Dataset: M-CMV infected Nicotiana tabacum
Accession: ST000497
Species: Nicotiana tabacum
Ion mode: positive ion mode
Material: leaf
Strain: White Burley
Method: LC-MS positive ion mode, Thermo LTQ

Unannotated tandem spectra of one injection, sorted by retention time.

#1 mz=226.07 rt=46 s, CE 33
124.94 : 6; 123.83 : 100; 102.88 : 21; 84.88 : 2

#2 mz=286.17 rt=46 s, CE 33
269.04 : 10; 268.14 : 1; 251.14 : 17; 123.90 : 100

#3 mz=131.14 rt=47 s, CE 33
131.01 : 17; 113.96 : 100; 71.96 : 2

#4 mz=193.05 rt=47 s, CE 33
174.97 : 16; 174.30 : 3; 164.84 : 7; 164.17 : 2; 156.92 : 88; 146.79 : 100; 139.09 : 4; 129.05 : 4; 94.99 : 2

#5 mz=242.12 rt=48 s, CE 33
224.92 : 33; 223.95 : 100; 206.83 : 17; 205.59 : 1; 188.94 : 19

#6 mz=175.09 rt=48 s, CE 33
158.08 : 2; 156.92 : 32; 139.88 : 1; 128.96 : 68; 128.15 : 27; 115.96 : 3; 114.90 : 2; 111.89 : 100; 83.98 : 4; 69.93 : 2

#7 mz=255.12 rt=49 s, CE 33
122.98 : 100

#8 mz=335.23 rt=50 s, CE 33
219.04 : 1; 122.89 : 100

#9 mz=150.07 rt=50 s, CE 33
149.95 : 100; 133.01 : 3; 131.86 : 8; 130.79 : 3; 123.13 : 9; 122.08 : 3; 120.99 : 2; 102.83 : 1

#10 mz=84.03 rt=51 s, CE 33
83.88 : 100

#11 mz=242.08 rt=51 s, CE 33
224.88 : 25; 223.90 : 100; 207.05 : 12; 206.29 : 3; 188.87 : 15; 79.94 : 2

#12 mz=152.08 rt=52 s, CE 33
152.09 : 18; 134.89 : 100; 134.15 : 15; 132.93 : 21; 131.93 : 2; 123.95 : 15; 122.99 : 84; 109.09 : 3; 106.98 : 5; 88.80 : 4

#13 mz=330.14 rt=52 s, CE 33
312.94 : 9; 312.24 : 4; 295.09 : 100; 294.41 : 17; 277.01 : 10; 259.00 : 46; 241.11 : 7; 217.02 : 3; 198.14 : 2; 163.02 : 3

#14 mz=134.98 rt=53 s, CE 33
135.04 : 23; 116.89 : 12; 115.89 : 10; 106.98 : 29; 106.32 : 8; 88.82 : 100; 88.12 : 5; 61.92 : 1

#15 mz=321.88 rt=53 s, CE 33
278.03 : 100; 260.01 : 1

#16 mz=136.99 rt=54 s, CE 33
137.02 : 10; 135.91 : 100

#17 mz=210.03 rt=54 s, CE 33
193.00 : 100; 191.31 : 1; 175.01 : 4; 135.97 : 5

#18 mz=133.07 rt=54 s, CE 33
133.00 : 40; 114.97 : 18; 113.96 : 100; 104.93 : 5; 101.97 : 3; 100.83 : 89; 97.00 : 3; 87.00 : 16; 85.92 : 12; 72.91 : 9

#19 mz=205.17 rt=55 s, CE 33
188.01 : 5; 187.02 : 100; 186.14 : 34; 176.99 : 2; 174.00 : 2; 170.13 : 30; 169.17 : 8; 148.94 : 8; 95.01 : 1; 83.92 : 2

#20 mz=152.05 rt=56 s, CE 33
152.02 : 100; 135.98 : 2; 134.93 : 27; 134.00 : 2; 132.96 : 2; 125.04 : 1; 123.99 : 2; 122.98 : 11; 110.04 : 4; 109.01 : 2

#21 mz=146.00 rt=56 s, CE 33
146.01 : 100; 129.06 : 32; 127.97 : 61; 127.09 : 10; 110.95 : 1; 103.97 : 42; 99.94 : 1; 86.82 : 48; 85.89 : 13; 59.97 : 7

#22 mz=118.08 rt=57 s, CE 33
117.91 : 27; 71.92 : 100

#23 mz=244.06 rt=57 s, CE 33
112.04 : 100; 84.02 : 1

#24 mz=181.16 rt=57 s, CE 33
164.12 : 5; 162.98 : 29; 162.08 : 7; 160.94 : 3; 150.08 : 10; 137.97 : 24; 135.01 : 24; 134.07 : 100; 133.13 : 51; 132.48 : 11

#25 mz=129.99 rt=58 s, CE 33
130.03 : 100; 111.90 : 36; 110.96 : 5; 101.91 : 1; 84.98 : 13; 84.02 : 1; 83.02 : 1

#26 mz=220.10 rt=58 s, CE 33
203.07 : 8; 202.04 : 19; 201.21 : 8; 187.08 : 4; 177.16 : 2; 175.05 : 13; 174.05 : 100; 172.97 : 4; 170.01 : 5; 135.95 : 5

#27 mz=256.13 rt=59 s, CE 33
123.92 : 100

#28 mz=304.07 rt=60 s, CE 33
286.83 : 100; 285.46 : 4; 276.03 : 1; 257.99 : 2; 199.04 : 17; 110.97 : 2

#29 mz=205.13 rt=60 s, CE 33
188.04 : 8; 187.07 : 100; 186.10 : 43; 177.01 : 2; 170.00 : 31; 169.06 : 7; 149.02 : 12; 134.98 : 2; 129.90 : 8; 109.07 : 2

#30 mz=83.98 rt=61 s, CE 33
83.93 : 100; 83.08 : 4

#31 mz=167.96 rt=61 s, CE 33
151.03 : 15; 149.97 : 100; 149.10 : 19; 140.07 : 6; 138.99 : 6; 131.02 : 1; 122.98 : 2; 122.06 : 14; 120.91 : 13

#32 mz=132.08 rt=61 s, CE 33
132.09 : 100; 114.98 : 1; 113.93 : 5; 112.98 : 2; 87.00 : 5; 86.01 : 1; 84.95 : 1; 68.88 : 3

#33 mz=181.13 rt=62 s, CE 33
164.07 : 6; 162.99 : 29; 161.92 : 9; 160.88 : 3; 152.98 : 1; 136.01 : 3; 135.06 : 28; 134.01 : 100; 133.01 : 64; 132.16 : 6

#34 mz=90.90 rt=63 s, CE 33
90.95 : 100; 72.96 : 18; 72.20 : 2; 61.98 : 1; 60.91 : 1

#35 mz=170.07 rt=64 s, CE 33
152.84 : 28; 141.07 : 1; 123.91 : 100

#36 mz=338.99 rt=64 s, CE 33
169.95 : 100; 153.03 : 5; 124.03 : 7

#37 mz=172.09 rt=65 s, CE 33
155.03 : 3; 153.91 : 32; 153.07 : 3; 125.95 : 3; 124.83 : 100; 123.88 : 19

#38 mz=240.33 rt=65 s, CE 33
223.14 : 5; 222.28 : 1; 212.22 : 5; 211.14 : 31; 198.06 : 13; 197.11 : 100; 161.11 : 1; 136.04 : 1; 133.03 : 2

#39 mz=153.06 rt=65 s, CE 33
152.90 : 2; 135.97 : 100; 133.00 : 2; 124.88 : 25; 123.96 : 1; 106.95 : 32; 102.08 : 1

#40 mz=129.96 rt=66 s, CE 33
129.89 : 100; 113.04 : 1; 112.02 : 7; 110.88 : 20; 101.94 : 2; 100.99 : 3; 85.01 : 2; 83.87 : 87; 68.97 : 2

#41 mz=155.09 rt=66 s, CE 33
137.97 : 75; 136.85 : 100; 108.89 : 24; 107.83 : 29; 106.87 : 7

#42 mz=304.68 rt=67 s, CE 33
287.35 : 2; 286.37 : 2; 152.96 : 100; 135.97 : 7; 106.94 : 2

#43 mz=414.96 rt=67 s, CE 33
263.02 : 100; 246.06 : 1; 245.04 : 2; 228.01 : 2

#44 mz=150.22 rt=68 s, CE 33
149.95 : 2; 133.88 : 2; 132.89 : 100; 123.10 : 3; 103.89 : 30

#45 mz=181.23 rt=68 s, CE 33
163.89 : 5; 162.96 : 26; 161.87 : 6; 160.70 : 3; 149.00 : 6; 136.00 : 4; 135.00 : 32; 133.93 : 100; 132.91 : 61; 131.95 : 5

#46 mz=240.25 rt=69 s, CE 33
223.16 : 5; 212.14 : 2; 211.07 : 13; 198.06 : 14; 197.11 : 100; 161.11 : 2; 133.06 : 2

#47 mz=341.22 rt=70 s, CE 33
310.24 : 11; 299.22 : 4; 298.22 : 24; 297.23 : 9; 295.21 : 10; 285.09 : 20; 284.04 : 100; 272.28 : 5; 259.10 : 6; 258.16 : 41

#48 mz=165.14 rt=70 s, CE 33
133.95 : 4; 132.94 : 100; 131.96 : 14; 130.92 : 10; 120.93 : 9; 120.01 : 3; 106.98 : 40; 106.01 : 20; 85.02 : 6; 83.87 : 6

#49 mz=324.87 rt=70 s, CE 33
307.20 : 32; 306.33 : 43; 291.97 : 26; 289.05 : 7; 279.00 : 12; 277.83 : 9; 212.89 : 6; 163.06 : 100; 112.10 : 9; 96.94 : 10

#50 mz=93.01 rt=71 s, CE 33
93.00 : 100; 83.26 : 3; 74.90 : 23; 56.84 : 3

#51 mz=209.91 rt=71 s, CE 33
192.97 : 100; 177.92 : 7; 174.92 : 5

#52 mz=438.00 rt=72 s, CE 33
394.03 : 100; 348.12 : 1

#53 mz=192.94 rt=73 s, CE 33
174.90 : 100; 165.00 : 1; 147.01 : 6; 145.82 : 1

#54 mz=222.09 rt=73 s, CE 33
204.89 : 16; 203.90 : 7; 203.13 : 2; 186.90 : 100; 168.86 : 11; 112.82 : 9

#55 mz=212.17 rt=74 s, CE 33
194.90 : 25; 193.96 : 100; 193.23 : 14; 188.89 : 1; 177.00 : 1; 176.00 : 5

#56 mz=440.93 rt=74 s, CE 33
422.98 : 71; 422.08 : 24; 397.06 : 10; 396.11 : 100; 394.00 : 10; 379.06 : 24; 378.33 : 6; 335.05 : 35; 273.14 : 6; 163.18 : 8

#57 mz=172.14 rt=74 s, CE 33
154.92 : 1; 154.07 : 2; 152.99 : 10; 142.95 : 1; 126.95 : 1; 126.01 : 4; 125.03 : 3; 88.95 : 3; 85.04 : 4; 83.95 : 100

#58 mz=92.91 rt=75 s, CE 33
93.03 : 100; 74.84 : 17; 73.86 : 3; 71.92 : 1; 60.89 : 1

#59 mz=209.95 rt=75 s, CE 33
192.92 : 100; 174.95 : 6

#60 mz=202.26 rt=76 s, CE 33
184.12 : 1; 146.11 : 10; 123.01 : 2; 103.04 : 4; 101.94 : 100; 83.97 : 1; 61.99 : 7
